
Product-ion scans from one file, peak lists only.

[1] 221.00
51.0000	100
171.0000	100
106.0000	79
137.0000	61
76.0000	57
91.0000	46
63.0000	36
121.0000	36
